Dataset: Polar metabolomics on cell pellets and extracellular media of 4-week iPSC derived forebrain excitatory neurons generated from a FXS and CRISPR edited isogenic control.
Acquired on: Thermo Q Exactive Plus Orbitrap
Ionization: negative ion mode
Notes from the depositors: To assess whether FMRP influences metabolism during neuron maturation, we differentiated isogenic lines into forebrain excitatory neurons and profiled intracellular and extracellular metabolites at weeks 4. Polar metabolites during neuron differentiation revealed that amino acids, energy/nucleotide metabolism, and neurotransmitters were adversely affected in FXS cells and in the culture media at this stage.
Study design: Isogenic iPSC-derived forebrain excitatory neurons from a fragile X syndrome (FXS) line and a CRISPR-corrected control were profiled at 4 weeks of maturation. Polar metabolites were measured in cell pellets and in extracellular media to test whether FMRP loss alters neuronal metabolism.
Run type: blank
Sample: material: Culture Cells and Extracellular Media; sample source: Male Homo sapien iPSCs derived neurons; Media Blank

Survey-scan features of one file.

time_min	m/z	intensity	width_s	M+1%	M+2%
2.46	124.050	6.0e6	100	-	-
2.46	147.067	5.6e6	120	8	-
2.46	186.078	5.6e6	120	12	-
2.46	107.024	5.4e6	120	-	-
2.46	175.062	5.1e6	98	-	-
2.46	110.035	4.7e6	120	-	-
2.46	144.056	4.1e6	120	-	-
2.46	172.062	4.1e6	101	9	-
2.46	189.078	3.7e6	121	-	-
2.46	149.046	3.6e6	118	-	-
2.46	177.077	3.6e6	120	-	-
2.46	146.071	3.4e6	121	-	-
2.46	173.082	3.2e6	120	-	-
2.46	138.066	2.7e6	121	-	-
2.46	158.046	2.6e6	118	-	-
2.46	125.035	2.6e6	120	-	-
2.46	184.062	2.4e6	101	-	-
2.46	161.082	2.2e6	120	-	-
2.46	123.019	2.1e6	92	-	-
2.46	89.013	2.1e6	60	-	-
2.46	162.078	1.7e6	120	-	-
2.46	160.062	1.6e6	100	-	-
2.46	151.050	1.5e6	77	-	-
2.46	164.082	1.3e6	121	-	-
2.46	182.046	1.3e6	91	-	-
2.48	148.051	9.0e6	111	7	-
2.48	82.028	7.0e6	122	-	-
2.48	198.078	3.8e6	121	11	-
2.48	202.073	3.2e6	100	-	-
2.48	161.046	3.0e6	100	-	-
2.48	137.035	2.8e6	122	-	-
2.48	96.055	2.4e6	122	-	-
2.48	216.089	2.4e6	101	-	-
2.48	150.030	2.2e6	120	-	-
2.48	152.046	2.1e6	120	-	-
2.48	147.030	1.9e6	101	-	-
2.48	159.030	1.9e6	118	-	-
2.48	188.057	1.8e6	100	-	-
2.48	174.066	1.8e6	118	-	-
2.48	203.093	1.5e6	120	-	-
2.48	178.061	1.4e6	100	-	-
2.50	132.056	2.0e7	93	8	-
2.50	91.029	1.5e7	87	-	-
2.50	150.066	6.1e6	121	-	-
2.50	187.062	3.7e6	100	-	-
2.50	174.078	2.0e6	118	-	-
2.50	135.067	1.9e6	120	-	-
2.50	196.062	1.8e6	101	-	-
2.50	135.044	1.7e6	20	-	-
2.50	166.061	1.7e6	120	-	-
2.50	228.089	1.6e6	77	12	-
2.50	211.073	1.5e6	100	-	-
2.50	169.051	1.5e6	100	-	-
2.50	205.073	1.4e6	77	-	-
2.50	239.105	1.4e6	42	-	-
2.50	199.062	1.4e6	91	-	-
2.50	237.089	1.3e6	86	18	-
2.50	199.073	1.3e6	100	-	-
2.50	176.046	1.2e6	101	-	-
2.57	73.016	3.7e6	34	-	-
2.62	76.987	4.2e6	19	-	-
2.65	108.019	4.4e6	120	-	-
2.65	74.023	2.5e6	118	-	-
2.65	104.024	1.4e6	63	-	-
2.65	118.004	1.3e6	73	-	-
2.65	115.014	1.3e6	92	-	-
2.65	98.035	1.3e6	92	-	-
2.65	113.034	1.3e6	120	-	-
2.67	106.040	8.4e7	11	-	-
2.67	122.035	8.1e6	88	-	-
2.67	99.019	5.7e6	90	-	-
2.67	93.008	5.4e6	110	-	-
2.67	95.024	4.5e6	98	-	-
2.67	162.066	4.0e6	120	-	-
2.67	173.046	3.4e6	120	9	-
2.67	160.051	3.3e6	118	-	-
2.67	100.998	3.1e6	53	-	-
2.67	119.024	3.0e6	118	-	-
2.67	111.019	2.6e6	120	-	-
2.67	201.078	2.2e6	100	-	-
2.67	139.050	1.6e6	121	-	-
2.67	158.035	1.4e6	100	-	-
2.67	75.007	1.4e6	124	-	-
2.69	135.055	2.0e6	121	-	-
2.76	214.073	2.3e6	100	-	-
2.84	106.040	1.0e8	7	-	-
2.84	92.024	1.0e7	97	-	-
2.84	98.023	2.9e6	122	-	-
2.84	119.060	1.6e6	121	-	-
2.84	127.050	1.3e6	121	-	-
2.95	210.078	2.5e6	101	-	-
2.95	185.083	2.1e6	120	-	-
2.95	191.057	1.6e6	120	-	-
2.95	158.071	1.4e6	100	-	-
2.98	106.040	9.6e7	21	-	-
2.98	155.035	2.3e6	91	-	-
2.98	212.094	2.0e6	101	-	-
2.98	156.056	1.8e6	121	-	-
2.98	142.040	1.6e6	92	-	-
2.98	191.093	1.4e6	121	-	-
3.10	353.049	1.7e7	15	22	4
3.10	76.003	2.2e6	92	-	-
3.14	134.046	1.4e6	7	-	-
3.36	107.035	3.8e7	41	-	-
3.36	225.089	2.2e6	101	-	-
3.36	134.046	1.5e6	7	-	-
3.38	105.045	7.7e6	31	9	-
3.38	81.044	5.0e6	95	-	-
3.38	121.040	3.8e6	120	8	-
3.38	213.089	2.8e6	101	12	-
3.38	183.067	2.3e6	118	10	-
3.38	200.094	1.9e6	102	-	-
3.38	165.077	1.7e6	120	-	-
3.52	122.035	5.7e6	10	-	-
3.62	87.044	4.0e6	27	5	-
3.67	106.040	7.0e7	10	-	-
3.74	168.066	5.3e6	14	8	-
3.88	106.040	5.5e7	9	-	-
3.98	106.040	6.4e7	7	-	-
4.05	76.987	1.7e6	13	-	-
4.05	76.003	1.6e6	14	-	-
4.10	106.040	5.9e7	6	-	-
4.17	94.979	2.4e6	91	-	-
4.22	87.007	8.2e6	16	4	-
4.24	106.040	6.6e7	7	-	-
4.24	220.101	1.5e6	23	-	-
4.26	148.051	6.3e6	47	-	-
4.26	122.035	5.7e6	39	-	-
4.26	100.998	1.4e6	24	-	-
4.29	83.024	1.7e7	23	-	-
4.29	134.035	6.8e6	14	-	-
4.29	82.040	3.6e6	26	-	-
4.41	218.103	4.9e6	20	10	-
4.48	105.045	6.0e6	16	-	-
4.69	147.044	1.8e6	4	-	-
4.72	94.979	3.3e6	30	-	-
4.76	106.040	6.3e7	4	-	-
4.76	81.044	3.4e6	50	-	-
4.76	76.987	2.1e6	8	-	-
4.76	228.089	1.5e6	10	11	-
4.79	107.035	2.8e7	21	-	-
4.79	171.067	7.1e6	30	-	-
4.79	134.035	7.0e6	30	6	-
4.79	157.051	6.8e6	17	9	-
4.79	148.051	6.6e6	35	-	-
4.79	122.035	6.5e6	30	-	-
4.79	133.051	6.3e6	17	-	-
4.79	105.045	6.0e6	7	-	-
4.79	163.062	5.7e6	17	-	-
4.79	159.067	5.1e6	17	-	-
4.79	186.078	4.4e6	17	11	14
4.79	82.040	4.0e6	44	-	-
4.79	189.078	3.4e6	17	9	-
4.79	198.078	3.3e6	16	10	-
4.79	172.062	3.3e6	10	9	-
4.79	177.077	3.3e6	30	-	-
4.79	108.019	3.0e6	11	-	-
4.79	187.062	3.0e6	10	-	-
4.79	202.073	2.7e6	8	-	-
4.79	173.046	2.5e6	30	-	-
4.79	213.089	2.4e6	10	-	-
4.79	214.073	2.4e6	16	-	-
4.79	161.046	2.4e6	16	-	-
4.79	210.078	2.1e6	16	-	-
4.79	216.089	2.0e6	8	-	-
4.79	184.062	2.0e6	30	-	-
4.79	201.078	1.9e6	8	-	-
4.79	158.046	1.9e6	16	-	-
4.79	185.083	1.8e6	30	-	-
4.79	225.089	1.8e6	15	12	16
4.79	190.073	1.7e6	30	-	-
4.79	200.094	1.7e6	10	12	-
4.79	183.067	1.7e6	16	-	-
4.79	188.057	1.6e6	10	-	-
4.79	135.067	1.6e6	11	-	-
4.79	174.066	1.5e6	30	-	-
4.79	212.094	1.5e6	14	-	-
4.79	191.057	1.5e6	17	-	-
4.79	174.078	1.5e6	11	-	-
4.79	160.062	1.4e6	30	-	-
4.79	203.093	1.3e6	30	-	-
4.79	147.030	1.3e6	16	-	-
4.79	169.051	1.3e6	11	-	-
4.79	142.040	1.2e6	10	-	-
4.79	200.057	1.2e6	10	-	-
4.79	166.061	1.2e6	30	-	-
4.81	131.035	1.0e7	30	-	-
4.81	90.008	5.0e6	10	-	-
4.81	175.062	4.5e6	30	9	-
4.81	107.043	3.6e6	35	-	-
4.81	133.040	2.1e6	16	-	-
4.81	120.019	1.6e6	30	-	-
4.81	74.023	1.6e6	92	-	-
4.81	196.062	1.6e6	16	-	-
4.81	155.035	1.4e6	10	-	-
4.83	164.071	1.9e8	14	10	-
4.83	147.044	6.8e6	13	13	41
4.83	180.066	2.2e6	14	-	-
4.86	351.133	2.0e6	19	22	-
4.86	338.037	1.3e6	22	15	-
4.93	106.040	6.0e7	6	-	-
4.95	83.024	1.6e7	41	-	-
4.95	91.029	9.7e6	16	-	-
4.95	99.019	3.8e6	26	-	-
4.95	94.003	2.0e6	20	-	-
5.00	106.040	4.2e7	4	-	-
5.09	89.023	5.3e6	17	4	4
5.09	94.979	4.0e6	33	-	-
5.17	91.029	9.5e6	18	-	-
5.17	136.051	5.6e6	30	-	-
5.17	123.055	4.9e6	40	-	-
5.17	76.987	3.1e6	7	-	-
5.17	73.016	2.1e6	7	-	-
5.17	117.020	1.8e6	31	-	-
5.24	146.965	1.6e6	7	-	-
5.38	106.040	3.9e7	7	-	-
5.42	131.090	4.0e6	18	-	-
5.42	79.955	1.6e6	6	-	-
5.47	106.040	7.4e7	6	-	-
5.47	107.035	2.8e7	7	-	-
5.47	83.024	1.6e7	6	-	-
5.47	92.024	6.9e6	7	-	-
5.47	136.051	6.3e6	7	-	-
5.47	105.045	6.0e6	42	-	-
5.47	121.051	5.7e6	7	-	-
5.47	82.028	5.2e6	7	-	-
5.47	122.975	4.1e6	8	-	-
5.47	108.019	3.5e6	7	-	-
5.47	121.040	3.0e6	6	-	-
5.47	97.039	2.0e6	7	-	-
5.47	201.078	1.9e6	6	-	-
5.47	128.034	1.5e6	8	-	-
5.47	147.030	1.4e6	7	-	-
5.47	73.016	1.3e6	8	-	-
5.47	164.082	1.2e6	7	-	-
5.50	235.076	4.1e6	8	11	-
5.50	82.040	3.6e6	4	-	-
5.50	79.955	3.3e6	7	-	-
5.50	228.089	1.7e6	5	-	-
5.50	188.057	1.7e6	7	-	-
5.50	146.054	1.4e6	7	-	-
5.50	240.090	2.3e6	16	-	-
5.52	239.095	3.9e6	16	-	-
5.52	237.079	3.8e6	16	-	-
5.52	237.064	1.6e6	3	-	-
5.55	475.191	5.2e7	13	19	-
5.57	237.091	5.8e8	16	8	4
5.57	128.034	1.8e6	11	-	-
5.59	130.086	2.8e8	15	0	-
5.59	477.185	4.1e6	13	22	-
5.59	238.090	3.0e6	16	-	-
5.59	79.955	2.9e6	6	-	-
5.59	237.101	2.0e6	18	-	-
5.59	237.107	1.4e6	15	-	-
5.61	131.090	1.8e7	14	3	-
5.61	94.979	4.9e6	10	-	-
5.64	107.035	1.7e7	6	-	-
5.64	132.056	8.8e6	62	-	-
5.64	131.035	6.7e6	61	-	-
5.64	130.040	4.8e6	6	8	-
5.64	122.975	3.0e6	7	-	-
5.64	150.066	2.6e6	6	-	-
5.64	186.078	2.5e6	61	-	-
5.64	133.040	1.4e6	25	-	-
5.64	130.081	1.4e6	6	-	-
5.66	83.024	1.1e7	28	-	-
5.66	148.051	4.6e6	61	-	-
5.66	82.028	4.1e6	38	-	-
5.66	122.035	3.9e6	40	-	-
5.66	105.045	3.4e6	27	7	-
5.66	82.040	2.6e6	61	-	-
5.66	119.024	1.2e6	60	-	-
5.68	130.081	1.3e6	7	-	-
5.71	145.051	1.0e7	60	-	-
5.71	161.046	1.4e6	60	-	-
5.73	148.043	6.7e6	14	-	-
5.73	175.062	2.4e6	60	-	-
5.73	516.224	1.4e6	12	20	-
5.75	160.051	1.3e6	60	-	-
5.78	203.082	3.1e7	14	11	-
5.78	91.029	5.8e6	14	-	-
5.78	89.023	1.3e6	27	-	-
5.82	497.173	2.9e6	12	23	8
5.82	411.057	2.1e6	11	13	7
5.85	106.040	3.5e7	6	-	-
5.85	107.035	1.7e7	57	-	-
5.85	130.040	3.3e6	7	-	-
5.85	159.067	2.4e6	50	-	-
5.94	134.035	3.7e6	37	-	-
5.94	136.051	3.2e6	47	-	-
5.94	130.040	2.8e6	6	-	-
5.94	81.044	2.2e6	97	-	-
5.94	137.035	1.6e6	28	-	-
5.94	146.035	1.4e6	61	-	-
6.04	106.040	3.2e7	6	-	-
6.06	130.040	3.4e6	21	-	-
6.06	105.045	3.3e6	27	-	-
6.06	121.051	2.8e6	27	-	-
6.06	114.055	1.6e6	46	-	-
6.13	106.040	3.0e7	7	-	-
6.18	99.019	1.3e6	14	-	-
6.32	172.957	2.3e6	38	-	-
6.39	116.070	1.6e8	14	6	-
6.39	106.040	2.6e7	11	-	-
6.39	130.040	2.5e6	8	-	-
6.42	122.035	2.7e6	23	-	-
6.49	91.029	4.7e6	7	-	-
6.54	136.051	2.5e6	7	-	-
6.56	306.120	3.6e6	14	-	-
6.56	130.040	2.7e6	6	-	-
6.56	121.051	2.6e6	23	-	-
6.56	105.045	2.6e6	8	-	-
6.58	94.979	7.7e6	92	-	-
6.61	340.104	1.5e6	15	19	-
6.61	89.023	1.4e6	52	-	-
6.65	114.055	1.8e8	13	6	-
6.70	180.066	1.8e7	16	10	-
6.72	91.029	4.2e6	4	-	-
6.75	106.040	2.4e7	18	-	-
6.75	136.051	2.4e6	8	-	-
6.75	105.045	2.1e6	13	-	-
6.84	216.099	1.4e8	21	9	1
6.84	198.088	2.6e6	18	9	-
6.84	154.098	2.2e6	20	8	-
6.84	217.096	1.6e6	21	-	-
6.84	172.108	1.2e6	18	-	-
6.85	455.188	3.7e6	20	17	-
6.87	83.024	6.2e6	41	3	-
6.87	433.206	5.1e6	16	-	-
6.87	91.029	4.4e6	26	-	-
6.87	130.040	2.5e6	21	7	-
6.87	122.035	2.5e6	37	5	-
6.87	82.028	2.5e6	34	-	-
6.87	136.051	2.5e6	6	7	-
6.87	105.045	2.4e6	6	-	-
6.87	90.008	1.5e6	8	-	-
6.89	109.039	8.0e6	37	-	-
6.89	147.067	1.6e6	38	8	-
7.01	105.045	2.0e6	26	-	-
7.06	135.029	3.9e6	10	4	-
7.32	208.934	4.5e6	13	-	-
7.32	210.931	1.9e6	11	-	-
7.34	378.152	9.3e6	9	15	3
7.35	292.104	1.9e7	10	12	2
7.37	286.912	1.5e6	16	-	-
7.39	232.925	1.8e6	14	-	-
7.39	285.046	3.4e6	13	6	4
7.41	217.048	1.7e7	13	7	34
7.41	181.071	3.1e6	13	8	-
7.44	96.968	5.8e6	14	-	-
7.44	92.927	3.2e6	17	-	-
7.44	94.924	2.3e6	17	-	-
7.44	98.966	2.3e6	14	-	-
7.46	106.040	1.9e7	13	-	-
7.46	130.888	4.9e6	14	12	40
7.46	128.891	4.3e6	14	14	-
7.49	130.040	2.2e6	20	6	8
7.49	142.050	1.7e6	23	7	-
7.49	128.034	1.3e6	39	-	-
7.49	280.104	2.3e6	8	14	-
7.56	106.040	1.8e7	7	-	-
7.56	136.051	1.9e6	49	7	-
7.58	91.029	3.2e6	26	-	-
7.65	215.032	3.0e7	17	7	36
7.68	119.053	3.4e6	6	-	-
7.70	74.023	5.6e6	6	-	-
7.72	107.035	5.4e6	6	-	-
7.72	259.091	4.8e6	7	9	1
7.75	118.050	1.1e8	10	5	-
7.75	298.115	2.8e7	9	11	2
7.75	306.100	2.5e6	10	12	-
7.77	91.029	2.7e6	9	-	-
7.80	295.103	1.3e6	8	11	-
7.84	107.035	9.1e6	10	-	-
7.84	83.024	4.6e6	31	-	-
7.84	132.056	4.6e6	16	-	-
7.84	91.029	3.0e6	11	-	-
7.84	121.051	2.0e6	56	-	-
7.84	118.040	2.0e6	10	-	-
7.84	130.040	1.8e6	31	-	-
7.87	130.050	4.6e6	11	5	-
7.89	331.114	3.2e6	19	-	-
7.89	110.071	1.2e6	18	-	-
7.91	154.061	9.3e7	18	7	-
7.92	365.052	1.7e6	17	-	-
7.94	334.126	2.5e6	19	-	-
7.96	113.023	2.2e6	23	-	-
7.96	93.044	1.7e6	20	-	-
7.96	71.012	1.3e6	16	-	-
7.98	366.109	3.8e6	14	-	-
7.98	89.023	3.0e6	49	4	-
7.99	367.105	1.5e7	15	13	3
8.01	179.055	2.1e6	27	7	-
8.01	161.045	2.1e6	20	-	-
8.01	176.043	1.3e6	23	-	-
8.06	132.056	3.1e6	27	-	-
8.10	193.035	6.6e6	13	7	-
8.10	124.006	1.4e6	10	-	-
8.25	341.109	3.8e6	11	15	3
8.25	496.179	2.4e6	11	22	5
